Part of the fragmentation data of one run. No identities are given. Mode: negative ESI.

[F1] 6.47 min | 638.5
```text
126.9:100.0
```

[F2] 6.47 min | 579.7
```text
126.9:100.0
370.8:32.0
```

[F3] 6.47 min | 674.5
```text
157.8:20.5
158.9:27.3
160.8:20.5
252.8:45.4
296.8:27.8
298.8:21.5
416.7:21.0
418.7:19.0
418.7:18.5
498.7:47.8
514.7:36.6
514.7:100.0
592.6:20.0
594.6:26.8
```

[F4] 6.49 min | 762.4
```text
126.9:31.5
398.7:30.4
440.7:17.5
476.7:15.4
478.7:46.9
480.7:18.9
556.6:43.4
558.6:22.4
558.6:15.7
636.5:68.2
638.5:100.0
639.5:21.7
640.5:23.4
640.5:35.0
```

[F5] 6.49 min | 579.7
```text
126.9:100.0
```

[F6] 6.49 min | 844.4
```text
126.9:38.6
214.8:35.7
216.8:100.0
218.8:37.9
240.8:31.4
252.8:38.6
384.8:32.9
466.7:43.6
558.6:42.8
558.6:30.7
560.6:36.4
602.6:35.7
604.6:39.3
680.5:32.9
```

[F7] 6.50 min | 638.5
```text
126.9:100.0
216.8:29.9
218.8:24.7
473.1:33.8
```

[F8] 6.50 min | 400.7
```text
294.9:100.0
```

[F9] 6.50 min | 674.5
```text
126.9:100.0
160.8:67.2
252.8:50.0
300.8:53.1
337.8:47.7
337.8:32.0
414.7:36.7
416.7:39.1
417.7:34.4
419.7:44.5
500.6:40.6
514.7:60.9
516.7:95.3
594.6:46.9
```

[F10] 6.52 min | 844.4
```text
126.9:35.2
216.8:100.0
396.8:48.8
432.7:42.6
464.7:38.9
466.7:46.3
468.7:64.2
556.6:50.0
558.6:46.3
602.6:50.0
604.6:83.3
762.4:45.7
762.4:51.9
764.4:82.7
```

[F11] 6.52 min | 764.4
```text
126.9:62.7
350.8:32.1
370.1:39.6
396.8:44.0
476.7:31.3
478.7:41.8
481.7:33.6
556.6:43.3
558.6:59.7
636.5:35.8
638.5:36.6
638.5:100.0
640.5:100.0
684.5:35.1
```

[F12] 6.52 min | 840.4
```text
126.9:80.2
214.8:100.0
216.8:69.8
224.9:37.9
236.8:37.9
396.8:35.4
398.8:34.5
474.7:31.9
556.6:42.2
600.6:60.4
602.6:53.5
634.5:31.9
```

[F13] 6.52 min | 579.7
```text
126.9:100.0
222.2:43.7
254.8:44.8
414.7:55.2
414.8:46.0
```

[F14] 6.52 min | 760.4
```text
126.9:60.0
394.8:39.2
396.7:63.3
412.7:33.3
476.7:39.2
478.7:32.5
554.6:43.3
556.6:70.0
634.5:50.0
636.5:100.0
638.5:45.0
```

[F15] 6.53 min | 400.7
```text
126.9:100.0
294.9:100.0
```

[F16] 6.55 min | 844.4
```text
172.8:36.7
214.8:38.1
216.8:100.0
347.8:33.1
398.8:30.2
510.7:28.1
510.7:28.8
558.6:30.9
558.6:65.5
602.6:56.1
604.6:59.7
762.4:44.6
```

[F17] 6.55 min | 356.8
```text
188.9:100.0
312.9:74.6
```

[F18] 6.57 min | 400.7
```text
294.9:100.0
400.9:81.8
```

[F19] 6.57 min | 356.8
```text
188.9:100.0
```

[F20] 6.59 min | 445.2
```text
126.9:100.0
```

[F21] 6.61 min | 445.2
```text
126.9:100.0
```

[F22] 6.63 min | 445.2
```text
126.9:100.0
282.9:51.9
```

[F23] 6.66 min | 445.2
```text
126.9:100.0
```

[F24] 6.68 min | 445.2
```text
126.9:100.0
300.2:72.6
366.2:84.3
```

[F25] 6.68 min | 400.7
```text
217.9:100.0
```

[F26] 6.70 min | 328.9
```text
118.9:30.4
120.9:41.2
172.8:100.0
174.8:20.6
262.9:12.7
328.9:62.4
```

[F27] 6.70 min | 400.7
```text
294.9:100.0
```

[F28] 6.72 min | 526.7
```text
126.9:100.0
```

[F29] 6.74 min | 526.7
```text
126.9:100.0
228.8:6.1
```

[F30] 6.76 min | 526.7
```text
126.9:100.0
```

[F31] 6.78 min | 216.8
```text
172.8:100.0
```

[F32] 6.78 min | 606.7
```text
116.9:54.6
126.9:100.0
```

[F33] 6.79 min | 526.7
```text
126.9:100.0
216.8:4.7
274.8:13.8
```

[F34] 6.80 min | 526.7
```text
126.9:100.0
142.1:7.3
164.9:7.5
170.8:7.5
172.8:11.5
203.0:13.0
216.8:11.0
216.8:10.1
362.9:8.5
364.9:7.5
```

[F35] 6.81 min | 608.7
```text
126.9:100.0
444.8:28.2
```

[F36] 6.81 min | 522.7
```text
126.9:100.0
283.0:73.8
362.1:76.9
```

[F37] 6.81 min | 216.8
```text
172.8:100.0
```

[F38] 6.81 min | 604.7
```text
116.9:52.1
126.9:100.0
283.0:38.5
330.8:39.6
546.0:38.5
```

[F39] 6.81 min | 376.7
```text
126.9:100.0
194.2:71.6
```

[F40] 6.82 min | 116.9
```text
116.9:100.0
```

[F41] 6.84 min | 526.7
```text
126.9:100.0
160.8:14.8
164.9:12.3
170.8:35.1
179.7:12.0
203.0:15.7
285.0:17.5
364.9:15.4
366.9:12.0
371.0:12.9
```

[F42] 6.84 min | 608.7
```text
126.9:100.0
374.7:33.3
426.2:23.9
```

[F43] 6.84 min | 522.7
```text
126.9:100.0
147.0:59.7
285.0:77.4
```

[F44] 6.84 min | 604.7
```text
126.9:100.0
```

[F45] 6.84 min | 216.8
```text
172.8:100.0
```

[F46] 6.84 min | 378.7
```text
170.8:100.0
```

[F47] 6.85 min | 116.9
```text
116.9:100.0
```

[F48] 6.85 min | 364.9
```text
365.2:100.0
```

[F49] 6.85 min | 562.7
```text
126.9:100.0
138.9:51.8
```

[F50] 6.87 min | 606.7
```text
126.9:100.0
286.1:56.2
```

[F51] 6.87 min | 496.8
```text
219.1:75.8
278.9:77.4
280.9:91.9
335.0:70.9
337.0:93.6
360.9:93.6
374.9:82.3
416.9:100.0
```

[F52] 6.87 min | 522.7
```text
126.9:100.0
362.9:54.4
```

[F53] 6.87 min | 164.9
```text
120.9:100.0
```

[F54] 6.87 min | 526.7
```text
126.9:100.0
172.8:28.6
174.8:23.4
203.0:33.2
214.8:21.1
216.8:45.7
285.0:28.6
```

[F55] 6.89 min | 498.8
```text
257.0:45.2
278.9:53.6
291.0:52.4
336.9:48.8
337.0:52.4
360.9:97.6
376.9:100.0
378.9:76.2
```

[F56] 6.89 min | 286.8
```text
120.9:84.6
268.2:100.0
```

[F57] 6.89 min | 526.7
```text
126.9:100.0
170.8:33.3
203.0:46.5
```

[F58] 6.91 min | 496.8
```text
277.9:90.8
278.9:79.3
335.0:43.7
337.0:73.6
360.9:74.7
362.9:43.7
374.9:100.0
376.9:91.9
496.8:50.6
```

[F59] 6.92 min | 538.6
```text
126.9:100.0
```

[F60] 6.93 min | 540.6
```text
126.9:100.0
172.8:77.1
```

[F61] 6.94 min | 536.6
```text
419.2:100.0
```

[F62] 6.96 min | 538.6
```text
126.9:88.5
170.8:100.0
216.8:75.0
```

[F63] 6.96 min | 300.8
```text
177.9:100.0
240.1:100.0
```

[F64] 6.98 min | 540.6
```text
126.9:100.0
252.8:58.2
406.0:45.3
```

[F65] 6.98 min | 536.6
```text
126.9:100.0
```

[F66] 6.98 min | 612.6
```text
126.9:37.7
250.8:96.6
252.8:53.6
283.8:23.7
285.8:27.5
298.8:39.1
298.8:52.2
300.8:100.0
302.8:51.7
332.7:21.3
412.7:25.1
444.6:23.2
```

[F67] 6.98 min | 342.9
```text
116.9:100.0
```

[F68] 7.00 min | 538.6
```text
126.9:77.3
203.0:100.0
```

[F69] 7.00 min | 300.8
```text
173.8:100.0
```

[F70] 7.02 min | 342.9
```text
172.8:100.0
```

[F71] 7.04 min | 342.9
```text
118.9:100.0
182.9:67.1
```

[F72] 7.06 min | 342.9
```text
314.9:100.0
```

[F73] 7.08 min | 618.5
```text
126.9:100.0
```

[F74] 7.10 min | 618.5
```text
126.9:100.0
170.8:41.9
192.9:69.9
216.8:46.2
```

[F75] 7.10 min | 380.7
```text
126.9:55.8
170.8:100.0
172.8:51.9
```

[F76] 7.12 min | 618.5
```text
126.9:100.0
192.9:62.5
```

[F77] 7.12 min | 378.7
```text
170.8:100.0
```

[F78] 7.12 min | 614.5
```text
126.9:100.0
```

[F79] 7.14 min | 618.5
```text
126.9:100.0
190.9:30.3
250.8:52.9
252.8:58.7
```

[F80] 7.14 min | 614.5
```text
126.9:58.3
190.9:100.0
```

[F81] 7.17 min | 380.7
```text
126.9:100.0
```

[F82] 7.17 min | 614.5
```text
126.9:100.0
190.9:38.8
250.8:31.3
252.8:28.4
298.8:29.1
298.8:27.6
```

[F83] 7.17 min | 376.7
```text
359.2:100.0
```

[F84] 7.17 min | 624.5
```text
126.9:100.0
252.7:25.1
319.0:28.7
```

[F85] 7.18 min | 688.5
```text
126.9:9.3
140.8:3.3
190.9:100.0
192.9:27.5
248.8:18.7
250.8:28.1
252.7:5.4
281.8:4.2
284.8:10.5
362.7:3.2
376.8:5.1
378.7:6.9
522.6:6.6
616.5:5.9
```

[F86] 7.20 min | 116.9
```text
116.9:100.0
```

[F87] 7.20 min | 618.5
```text
126.9:68.2
192.9:100.0
252.8:53.4
```

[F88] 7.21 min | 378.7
```text
157.1:100.0
293.2:92.5
```

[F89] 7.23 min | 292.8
```text
221.2:82.0
293.2:100.0
```

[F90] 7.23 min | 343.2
```text
343.2:100.0
```

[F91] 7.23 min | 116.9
```text
116.9:100.0
```

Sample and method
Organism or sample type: Asparagopsis taxiformis
Mass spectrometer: Bruker timsTOF
Sampling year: 2022
Material: gametophyte thalli
Time: Winter
This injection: fractiontype: F'
Study: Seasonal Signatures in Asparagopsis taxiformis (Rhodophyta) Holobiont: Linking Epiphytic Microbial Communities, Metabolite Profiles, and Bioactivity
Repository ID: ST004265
